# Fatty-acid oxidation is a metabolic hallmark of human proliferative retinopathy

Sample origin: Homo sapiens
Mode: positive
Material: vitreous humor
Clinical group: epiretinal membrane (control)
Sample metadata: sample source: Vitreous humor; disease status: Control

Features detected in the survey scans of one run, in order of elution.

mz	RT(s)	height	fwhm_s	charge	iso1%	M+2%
84.960	649	4.1e5	13	-	-	-
149.023	649	6.2e5	4	-	-	-
141.000	653	8.2e5	3	-	-	-
149.023	654	6.8e5	17	-	-	-
217.107	658	6.6e5	9	-	-	-
141.001	658	9.0e5	6	-	-	-
214.084	658	1.0e5	23	-	-	-
203.053	661	7.8e4	2	-	-	-
205.155	665	1.4e5	7	1	12	-
84.960	667	4.4e5	73	-	-	-
217.107	667	6.0e5	3	-	-	-
214.085	669	1.1e5	18	-	-	-
217.107	669	6.1e5	5	-	-	-
149.023	673	6.0e5	5	-	-	-
77.039	675	4.7e4	10	-	-	-
141.000	675	9.2e5	23	-	-	-
217.107	675	6.7e5	3	-	-	-
149.023	675	6.5e5	7	-	-	-
214.097	675	5.6e4	15	-	-	-
214.084	678	1.1e5	17	-	-	-
129.102	679	3.1e5	7	-	-	-
217.107	682	7.4e5	4	-	-	-
149.023	682	6.7e5	2	-	-	-
149.023	688	6.5e5	13	-	-	-
203.053	689	4.6e4	4	-	-	-
217.107	689	6.1e5	4	-	-	-
214.084	694	9.7e4	7	-	-	-
214.085	696	8.7e4	9	-	-	-
149.023	698	6.4e5	5	-	-	-
217.107	700	6.5e5	13	-	-	-
141.000	705	9.5e5	54	-	-	-
149.023	706	7.3e5	9	-	-	-
214.084	707	1.2e5	14	-	-	-
173.081	707	1.1e5	283	-	-	-
217.107	712	7.0e5	10	-	-	-
149.023	713	7.0e5	20	-	-	-
171.102	716	4.6e4	6	-	-	-
214.085	717	1.1e5	19	-	-	-
144.982	718	7.2e5	22	-	-	-
184.073	719	8.4e4	24	-	-	-
214.084	725	1.1e5	9	-	-	-
182.985	728	8.6e5	75	-	-	-
214.084	732	1.1e5	9	-	-	-
144.982	738	7.1e5	31	-	-	-
214.085	739	9.9e4	14	-	-	-
217.107	740	6.5e5	4	-	-	-
141.001	741	9.4e5	18	-	-	-
77.039	742	5.4e4	13	-	-	-
171.102	742	4.6e4	7	-	-	-
84.960	749	3.9e5	34	-	-	-
214.084	749	9.8e4	7	-	-	-
217.107	750	7.0e5	8	-	-	-
149.023	750	6.7e5	31	-	-	-
114.091	750	6.5e5	29	-	-	-
214.084	751	1.0e5	6	-	-	-
217.107	754	6.6e5	5	-	-	-
77.039	759	4.8e4	6	-	-	-
217.107	760	6.3e5	5	-	-	-
114.091	760	5.9e5	5	-	-	-
214.084	761	1.1e5	15	-	-	-
217.107	764	6.0e5	4	-	-	-
74.097	766	6.4e4	3	-	-	-
84.960	769	3.8e5	31	-	-	-
149.023	770	6.9e5	8	-	-	-
77.039	770	5.6e4	10	-	-	-
171.102	770	4.7e4	5	-	-	-
214.085	771	1.4e5	11	-	-	-
217.107	775	6.6e5	7	-	-	-
214.084	777	1.2e5	14	-	-	-
77.039	782	5.1e4	14	-	-	-
127.075	783	6.0e4	209	-	-	-
171.102	785	4.7e4	8	-	-	-
214.084	786	1.1e5	5	-	-	-
217.107	787	7.7e5	6	-	-	-
214.084	791	1.1e5	8	-	-	-
214.094	791	1.3e5	27	-	-	-
217.107	792	6.5e5	5	-	-	-
149.023	799	6.9e5	31	-	-	-
217.107	799	6.5e5	7	-	-	-
214.084	799	1.2e5	14	-	-	-
77.039	799	5.4e4	3	-	-	-
171.102	801	5.3e4	14	-	-	-
77.039	801	5.0e4	4	-	-	-
84.960	803	3.6e5	41	-	-	-
214.084	808	1.1e5	13	-	-	-
77.039	809	4.6e4	6	-	-	-
217.107	810	7.1e5	4	-	-	-
216.085	813	7.6e5	372	-	-	-
77.039	813	4.6e4	8	-	-	-
141.001	814	9.6e5	19	-	-	-
149.023	814	7.4e5	31	-	-	-
217.107	814	7.2e5	3	-	-	-
114.091	814	6.7e5	97	-	-	-
129.102	815	8.6e4	8	-	-	-
217.107	817	6.5e5	4	-	-	-
171.102	820	4.8e4	8	-	-	-
173.081	823	9.8e4	51	-	-	-
214.084	824	1.0e5	19	-	-	-
217.107	824	6.7e5	7	-	-	-
77.039	825	4.6e4	9	-	-	-
217.107	827	6.8e5	3	-	-	-
214.093	831	2.0e5	2	1	24	-
214.085	831	1.3e5	12	-	-	-
74.097	831	5.2e4	2	-	-	-
77.039	831	5.1e4	7	-	-	-
149.023	834	7.1e5	7	-	-	-
217.107	834	6.7e5	6	-	-	-
214.084	838	1.1e5	8	-	-	-
84.960	841	3.4e5	8	-	-	-
217.107	842	6.4e5	5	-	-	-
214.096	846	7.7e4	7	-	-	-
214.085	847	1.1e5	11	-	-	-
217.107	847	7.4e5	9	-	-	-
149.023	847	7.1e5	12	-	-	-
77.039	847	6.1e4	5	-	-	-
171.102	848	5.1e4	5	-	-	-
84.960	850	3.7e5	59	-	-	-
173.081	851	9.6e4	4	-	-	-
216.085	851	7.3e5	102	-	-	-
144.982	852	7.7e5	97	-	-	-
217.107	854	7.0e5	5	-	-	-
173.081	854	9.0e4	6	-	-	-
149.023	856	7.1e5	5	-	-	-
214.084	856	1.2e5	11	-	-	-
77.039	856	5.0e4	11	-	-	-
173.081	859	7.4e4	2	-	-	-
217.107	863	6.5e5	10	-	-	-
214.084	864	1.2e5	9	-	-	-
127.075	866	5.6e4	91	-	-	-
171.102	867	4.9e4	5	-	-	-
214.085	868	1.2e5	15	-	-	-
173.081	868	9.8e4	13	-	-	-
217.107	873	7.6e5	7	-	-	-
149.023	873	6.9e5	46	-	-	-
77.039	874	4.9e4	6	-	-	-
171.102	876	4.7e4	4	-	-	-
114.091	877	6.3e5	42	-	-	-
77.039	877	5.0e4	4	-	-	-
173.081	878	8.8e4	8	-	-	-
171.101	881	4.6e4	3	-	-	-
77.039	884	5.2e4	7	-	-	-
217.107	885	7.0e5	3	-	-	-
217.107	889	7.1e5	4	-	-	-
77.039	893	4.8e4	4	-	-	-
214.084	894	1.2e5	30	-	-	-
195.123	896	2.0e5	496	-	-	-
77.039	896	4.9e4	4	-	-	-
217.107	899	6.4e5	5	-	-	-
77.039	901	4.8e4	5	-	-	-
217.107	903	6.8e5	4	-	-	-
141.000	903	9.2e5	6	-	-	-
114.091	904	6.4e5	21	-	-	-
173.081	904	1.0e5	32	-	-	-
214.084	905	1.0e5	6	-	-	-
77.039	906	4.7e4	10	-	-	-
217.107	911	6.6e5	6	-	-	-
214.084	912	1.1e5	7	-	-	-
173.081	915	9.8e4	5	-	-	-
77.039	917	5.3e4	6	-	-	-
214.084	919	1.1e5	9	-	-	-
139.963	920	1.4e5	167	-	-	-
217.107	921	6.8e5	3	-	-	-
173.081	921	1.1e5	9	-	-	-
113.964	923	3.8e5	161	-	-	-
141.001	924	9.7e5	4	-	-	-
214.084	924	1.1e5	7	-	-	-
214.084	926	1.1e5	8	-	-	-
149.023	931	7.4e5	28	-	-	-
217.107	931	7.1e5	3	-	-	-
77.039	934	5.4e4	19	-	-	-
214.084	934	9.5e4	6	-	-	-
217.107	936	6.8e5	3	-	-	-
171.102	936	4.5e4	6	-	-	-
214.085	937	1.1e5	13	-	-	-
173.081	940	1.1e5	16	-	-	-
77.039	940	4.6e4	5	-	-	-
77.039	945	5.9e4	4	-	-	-
141.000	946	9.5e5	9	-	-	-
138.995	946	2.6e5	179	-	-	-
214.084	947	1.1e5	8	-	-	-
217.107	949	6.5e5	13	-	-	-
77.039	949	4.8e4	9	-	-	-
159.969	950	3.6e5	183	-	-	-
173.081	950	9.6e4	5	-	-	-
84.960	954	3.6e5	58	-	-	-
